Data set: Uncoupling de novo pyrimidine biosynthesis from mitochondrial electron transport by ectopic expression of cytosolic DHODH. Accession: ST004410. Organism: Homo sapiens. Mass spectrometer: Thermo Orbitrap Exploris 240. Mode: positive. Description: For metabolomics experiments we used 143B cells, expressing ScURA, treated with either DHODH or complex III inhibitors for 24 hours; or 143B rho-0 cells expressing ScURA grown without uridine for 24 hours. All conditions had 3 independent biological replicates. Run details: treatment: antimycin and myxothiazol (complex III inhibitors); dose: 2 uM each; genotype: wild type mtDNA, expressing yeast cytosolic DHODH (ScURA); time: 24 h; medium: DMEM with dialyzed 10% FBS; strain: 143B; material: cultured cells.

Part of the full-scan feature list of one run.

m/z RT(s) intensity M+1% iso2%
171.113 30 1.5e6 - -
101.071 30 1.5e6 - -
87.092 30 1.1e6 - -
239.139 36 1.3e6 - -
239.139 40 1.4e6 - -
171.113 41 1.5e6 - -
100.076 45 3.0e6 - -
171.113 45 1.6e6 - -
239.139 48 1.4e6 - -
171.113 50 1.6e6 - -
87.092 51 1.2e6 - -
111.092 51 1.2e6 - -
100.076 53 2.9e6 - -
100.076 55 3.0e6 - -
171.113 62 1.7e6 - -
549.281 65 5.3e6 32 6
535.265 65 2.1e6 31 6
265.082 65 2.0e6 16 -
492.324 65 1.5e6 31 -
436.342 66 6.9e6 27 4
674.463 66 3.9e6 42 10
521.250 66 1.7e6 31 -
478.178 66 1.2e6 30 18
488.203 67 3.6e8 28 9
456.177 67 5.7e7 24 9
391.284 67 3.5e7 27 3
439.151 67 1.0e7 26 10
618.400 67 1.7e6 45 8
122.051 67 1.3e6 - -
474.188 68 2.1e6 - -
808.586 68 1.3e6 - -
732.554 69 5.1e6 46 10
758.570 69 3.7e6 45 -
730.538 69 1.9e6 49 -
782.570 69 1.3e6 62 -
149.023 69 1.2e6 - -
100.076 70 3.1e6 - -
760.586 70 1.9e6 49 13
704.523 70 1.9e6 - -
786.601 70 1.4e6 42 -
504.199 71 2.2e6 25 9
311.185 76 1.8e6 23 -
524.372 79 1.2e6 - -
404.207 80 4.7e7 25 -
414.285 80 4.1e6 - -
280.264 80 3.8e6 21 -
294.206 80 2.0e6 - -
397.259 80 1.6e6 22 -
104.071 80 1.4e6 - -
267.123 81 3.1e6 14 -
298.274 81 1.8e6 18 -
105.070 81 1.1e6 - -
387.180 82 4.4e7 25 3
432.238 82 9.7e6 27 5
160.043 82 8.1e6 8 6
296.258 82 4.7e6 19 -
522.356 82 2.9e6 30 -
192.138 83 4.1e6 17 -
341.196 83 2.3e6 - -
406.213 83 1.6e6 - -
335.106 84 2.7e7 18 5
380.164 84 6.0e6 20 5
176.071 84 5.2e6 12 -
357.088 84 4.0e6 20 5
100.076 84 3.4e6 - -
496.340 84 3.2e6 - -
244.191 84 3.1e6 - -
158.154 84 3.0e6 - -
352.133 84 1.4e6 22 -
183.078 84 1.3e6 - -
160.043 85 9.6e6 7 5
438.170 85 1.5e6 28 -
207.159 86 1.5e6 11 65
226.180 87 6.7e6 14 -
244.191 87 6.4e6 13 -
192.138 87 4.6e6 - -
163.133 87 1.5e6 7 -
212.165 90 4.7e6 13 -
230.175 90 3.7e6 12 -
182.154 91 4.1e6 11 -
171.113 91 2.1e6 - -
239.149 92 7.0e6 13 -
300.202 92 2.1e6 13 7
195.123 93 5.2e6 9 -
239.139 93 3.8e6 13 -
198.149 93 3.5e6 - -
256.175 93 2.3e6 - -
354.145 93 1.6e6 22 -
216.159 93 1.6e6 13 -
184.133 93 1.1e6 - -
114.091 94 2.8e6 - -
307.115 94 1.2e6 - -
171.113 95 4.8e6 9 -
104.071 95 4.2e6 5 -
190.107 95 3.0e6 9 -
194.085 95 2.2e6 8 5
212.095 96 1.2e7 8 1
220.118 96 8.1e6 - -
171.113 99 4.6e6 - -
151.097 99 1.1e6 7 -
114.091 100 1.7e7 7 -
242.100 100 3.2e6 10 -
305.125 100 2.2e6 15 -
220.118 100 3.7e7 10 1
114.091 101 1.9e7 6 -
298.097 101 1.6e6 12 4
234.077 104 2.0e6 - -
104.071 114 2.6e6 - -
123.055 117 1.3e6 - -
104.071 118 2.0e6 - -
220.118 119 4.1e6 - -
114.091 119 3.7e6 - -
100.076 120 2.6e6 - -
100.076 124 2.7e6 - -
100.076 129 2.7e6 - -
114.091 133 1.7e6 - -
114.091 135 1.3e6 - -
100.076 148 3.7e6 - -
123.055 148 1.9e6 - -
326.378 148 1.4e6 23 -
298.097 149 2.4e7 12 4
304.300 149 2.3e7 23 2
332.331 149 1.1e7 26 3
239.139 149 8.4e6 11 -
355.064 149 4.7e6 19 -
306.181 149 3.8e6 18 -
354.145 149 3.4e6 22 -
229.155 149 2.7e6 - -
226.180 149 2.5e6 15 -
515.170 149 2.0e6 23 -
233.150 149 1.4e6 - -
202.180 149 1.4e6 16 -
203.139 149 1.1e6 - -
456.126 150 3.3e6 17 -
167.093 150 3.0e6 - -
146.027 150 1.7e6 - -
170.118 150 1.6e6 - -
215.139 150 1.5e6 - -
124.059 150 1.4e6 - -
189.123 150 1.3e6 - -
148.043 150 1.3e6 - -
168.066 151 4.5e6 9 -
118.086 151 2.8e6 5 -
171.113 153 1.5e6 - -
104.071 154 2.1e6 - -
100.076 166 3.0e6 - -
104.071 168 2.2e6 - -
171.113 168 1.7e6 - -
184.097 168 1.1e6 11 -
220.118 169 1.4e8 10 1
242.100 169 1.7e7 - -
202.107 169 2.8e6 10 -
461.211 172 3.0e6 19 -
202.107 172 2.5e6 12 -
243.103 172 1.7e6 10 -
171.113 173 1.6e6 - -
104.071 173 2.1e6 - -
305.124 174 8.3e6 - -
306.128 177 1.3e6 - -
100.076 178 3.0e6 - -
100.076 185 2.9e6 - -
100.076 187 2.8e6 - -
353.117 188 2.6e6 17 5
100.076 195 3.1e6 - -
104.071 203 2.1e6 - -
120.081 204 1.8e6 - -
194.085 206 1.1e6 - -
100.076 207 2.7e6 - -
189.073 208 1.4e6 6 -
120.081 211 8.9e6 - -
171.113 211 1.7e6 - -
212.095 216 1.3e7 0 -
104.071 216 2.3e6 - -
120.081 217 1.7e7 9 -
194.085 217 2.2e6 - -
171.113 217 1.9e6 - -
166.086 218 1.2e8 10 1
121.084 220 1.5e6 4 -
121.084 223 1.1e6 - -
132.102 226 1.1e7 - -
104.071 228 2.7e6 - -
86.096 228 1.9e6 - -
219.098 228 1.9e6 - -
86.096 232 2.9e6 - -
100.076 232 3.1e6 - -
104.071 232 2.7e6 - -
86.096 237 5.0e6 - -
130.050 237 1.3e6 - -
132.102 238 3.3e7 - -
132.102 241 4.6e7 - -
86.096 241 8.0e6 - -
100.076 241 3.0e6 - -
219.097 243 3.1e6 - -
86.097 244 1.1e7 - -
86.096 246 1.3e7 - -
86.096 248 1.7e7 6 -
219.097 249 3.5e6 9 -
241.079 249 2.2e6 9 -
86.096 250 1.9e7 6 -
194.084 250 2.0e6 - -
